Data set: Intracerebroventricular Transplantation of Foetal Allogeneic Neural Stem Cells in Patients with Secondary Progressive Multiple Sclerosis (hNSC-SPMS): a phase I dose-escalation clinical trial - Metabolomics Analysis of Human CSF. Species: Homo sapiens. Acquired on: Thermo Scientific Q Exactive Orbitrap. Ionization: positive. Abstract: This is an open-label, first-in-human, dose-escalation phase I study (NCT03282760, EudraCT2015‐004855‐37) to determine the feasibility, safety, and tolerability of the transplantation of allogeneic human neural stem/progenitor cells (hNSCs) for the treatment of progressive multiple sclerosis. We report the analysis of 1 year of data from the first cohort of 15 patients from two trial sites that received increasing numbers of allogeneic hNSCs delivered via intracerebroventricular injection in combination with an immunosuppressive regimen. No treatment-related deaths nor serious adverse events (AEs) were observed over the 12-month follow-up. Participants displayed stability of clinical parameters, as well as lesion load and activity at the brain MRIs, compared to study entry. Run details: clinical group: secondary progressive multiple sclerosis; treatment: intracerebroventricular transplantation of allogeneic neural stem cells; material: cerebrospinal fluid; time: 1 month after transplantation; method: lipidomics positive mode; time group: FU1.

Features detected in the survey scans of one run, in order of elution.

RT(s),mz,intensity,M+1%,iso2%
224,155.1544,2.3e5,11,-
224,198.2047,8.6e4,-,-
224,968.7703,4.9e4,65,-
224,252.1675,4.4e4,-,-
224,644.9330,1.8e4,-,-
224,496.4212,1.7e4,-,-
224,197.1286,1.3e4,-,-
225,480.3231,2.5e4,-,-
225,170.1734,2.5e4,-,-
225,880.8329,2.4e4,-,-
225,490.3167,2.4e4,-,-
225,449.2736,2.0e4,-,-
225,359.1858,1.5e4,-,-
225,340.3579,1.5e4,-,-
225,136.0839,1.3e4,-,-
227,462.2938,3.5e4,-,-
227,531.2725,2.4e4,-,-
227,279.2320,1.4e4,-,-
228,972.8993,5.6e4,88,38
228,241.1734,1.3e4,-,-
229,285.2983,1.2e5,-,-
229,937.8615,9.6e4,82,37
229,1116.9967,1.9e4,103,-
229,498.2490,1.5e4,-,-
229,522.1371,1.3e4,-,-
229,297.2903,1.2e4,-,-
229,329.1748,1.1e4,-,-
231,299.1643,5.9e4,25,-
231,660.3533,5.8e4,-,-
231,227.0834,2.2e4,-,-
231,156.1385,1.4e4,-,-
231,396.1753,1.1e4,-,-
231,437.2093,1.0e4,-,-
232,526.2820,2.5e4,-,-
232,401.2323,2.3e4,-,-
232,1081.9590,1.5e4,90,-
232,367.3767,1.3e4,-,-
232,509.2910,1.1e4,-,-
233,171.1380,9.8e3,-,-
235,316.3213,2.6e4,-,-
235,450.2491,2.1e4,-,-
235,413.1923,1.0e4,-,-
237,431.2432,9.1e4,-,-
237,672.2406,8.8e3,-,-
238,420.2467,9.2e4,-,-
238,161.0961,3.0e4,-,-
238,493.2589,2.5e4,-,-
238,1285.1851,1.5e4,-,-
238,142.1228,1.5e4,-,-
238,470.2541,1.4e4,-,-
238,556.4423,1.4e4,-,-
238,634.4529,1.2e4,-,-
238,193.0065,9.1e3,-,-
240,173.0963,4.1e4,-,-
240,703.4054,1.3e4,-,-
240,343.2957,1.3e4,-,-
240,439.1884,1.1e4,-,-
240,212.1646,1.1e4,-,-
240,604.3271,1.0e4,-,-
240,679.0137,9.4e3,-,-
241,734.3899,1.9e4,-,-
241,401.1599,1.1e4,-,-
242,794.4474,1.8e4,-,-
242,202.1802,1.6e4,-,-
242,479.2838,1.2e4,-,-
244,210.1207,2.0e5,-,-
244,248.0349,2.7e4,-,-
244,396.1754,1.2e4,-,-
244,239.2250,1.1e4,-,-
244,181.1700,8.4e3,-,-
245,144.1384,1.4e4,-,-
245,414.1858,1.2e4,-,-
245,323.1643,1.2e4,-,-
246,647.4587,9.1e3,-,-
248,379.2021,1.2e4,-,-
248,752.4013,1.0e4,-,-
248,395.1821,9.9e3,-,-
249,211.1239,1.1e4,-,-
249,523.1885,1.1e4,-,-
250,205.0039,4.9e4,-,-
250,360.2079,4.4e4,-,-
250,519.2363,1.3e4,-,-
250,286.3017,1.2e4,-,-
251,383.2219,2.3e4,-,-
251,185.1287,9.6e3,-,-
253,412.1887,3.9e4,-,-
253,744.2610,1.0e4,-,-
254,378.2181,5.3e4,-,-
254,197.0791,1.3e4,-,-
255,387.1805,1.7e4,-,-
255,401.1962,1.7e4,-,-
255,279.2321,1.3e4,-,-
257,135.0806,1.1e5,-,-
257,525.1892,3.8e4,-,-
257,313.1437,2.2e4,-,-
257,679.3673,1.6e4,-,-
257,595.2028,1.3e4,-,-
257,418.1343,1.1e4,-,-
258,394.1798,3.5e4,-,-
258,303.0525,2.2e4,-,-
258,432.2469,2.2e4,-,-
258,472.1320,2.1e4,-,-
258,161.0408,1.3e4,-,-
258,189.0911,1.3e4,-,-
258,240.2324,1.3e4,-,-
259,220.1032,6.4e4,-,-
259,477.1893,6.1e4,-,-
259,473.2900,1.9e4,-,-
259,225.2092,1.7e4,-,-
259,424.3636,1.5e4,-,-
259,222.1005,1.4e4,-,-
259,304.0789,1.4e4,-,-
259,447.0998,1.2e4,-,-
259,347.0964,1.2e4,-,-
259,454.2359,1.2e4,-,-
261,435.1424,1.4e5,-,-
261,341.1750,7.0e4,-,-
261,486.2760,4.1e4,-,-
261,290.2691,3.2e4,-,-
261,538.3169,2.3e4,-,-
261,297.2428,1.6e4,-,-
261,241.2163,1.3e4,-,-
262,418.2227,1.4e5,-,-
262,448.2697,6.2e4,-,-
262,274.2742,5.3e4,-,-
262,257.1684,2.5e4,-,-
262,201.0721,2.3e4,-,-
262,661.3585,2.2e4,-,-
262,379.1306,1.7e4,-,-
262,240.1027,1.5e4,-,-
262,367.3767,1.4e4,-,-
262,497.1536,1.3e4,-,-
262,168.0374,1.3e4,-,-
262,205.1173,1.2e4,-,-
262,540.5355,1.2e4,-,-
262,195.1858,1.1e4,-,-
263,169.1701,1.9e5,-,-
263,262.1501,1.3e5,-,-
263,130.1593,1.1e5,-,-
263,462.1612,5.7e4,32,-
263,203.0933,3.0e4,-,-
263,184.1698,2.8e4,-,-
263,590.4265,1.5e4,-,-
263,546.4005,1.4e4,-,-
263,453.1172,1.3e4,-,-
263,171.1130,1.2e4,-,-
264,436.2338,1.2e5,-,-
264,575.3203,2.3e4,-,-
264,200.1647,2.2e4,-,-
264,527.1864,1.6e4,-,-
264,300.0791,1.3e4,-,-
266,479.1859,2.5e4,-,-
266,433.1087,2.4e4,-,-
266,419.2070,2.0e4,-,-
266,259.0967,1.2e4,-,-
266,244.1910,1.1e4,-,-
267,437.2731,1.8e5,18,-
267,251.1280,6.1e4,-,-
267,284.1859,1.3e4,-,-
268,247.0508,1.5e5,-,-
268,141.1387,8.0e4,-,-
268,720.4104,3.3e4,-,-
268,437.2375,3.0e4,-,-
268,452.1233,1.7e4,-,-
268,198.1854,1.6e4,-,-
268,248.0508,1.5e4,-,-
268,241.1734,1.3e4,-,-
270,485.2732,2.0e5,-,-
270,461.2900,1.2e5,-,-
270,167.1544,6.3e4,-,-
270,671.2435,1.9e4,-,-
270,266.1198,1.5e4,-,-
270,285.2426,1.2e4,-,-
270,579.5353,1.1e4,-,-
271,526.3169,1.7e5,37,-
271,574.3168,5.5e4,-,-
271,225.1963,4.1e4,-,-
271,441.1759,3.9e4,36,-
271,417.1324,3.2e4,-,-
271,702.3999,3.2e4,-,-
271,397.1420,2.1e4,-,-
271,468.3900,2.0e4,-,-
271,394.3463,2.0e4,-,-
271,575.1057,1.9e4,-,-
271,421.2500,1.6e4,-,-
271,430.2440,1.5e4,-,-
271,493.1011,1.5e4,-,-
271,202.0676,1.4e4,-,-
271,776.9908,1.3e4,-,-
271,258.1380,1.2e4,-,-
272,243.1191,2.8e4,-,-
272,264.1477,2.7e4,-,-
272,467.2436,2.5e4,-,-
272,721.4139,1.6e4,-,-
272,351.0015,1.4e4,-,-
272,634.4530,1.2e4,-,-
274,290.0817,5.9e4,-,-
274,501.2336,2.7e4,-,-
274,470.1350,2.5e4,-,-
274,504.2082,2.3e4,-,-
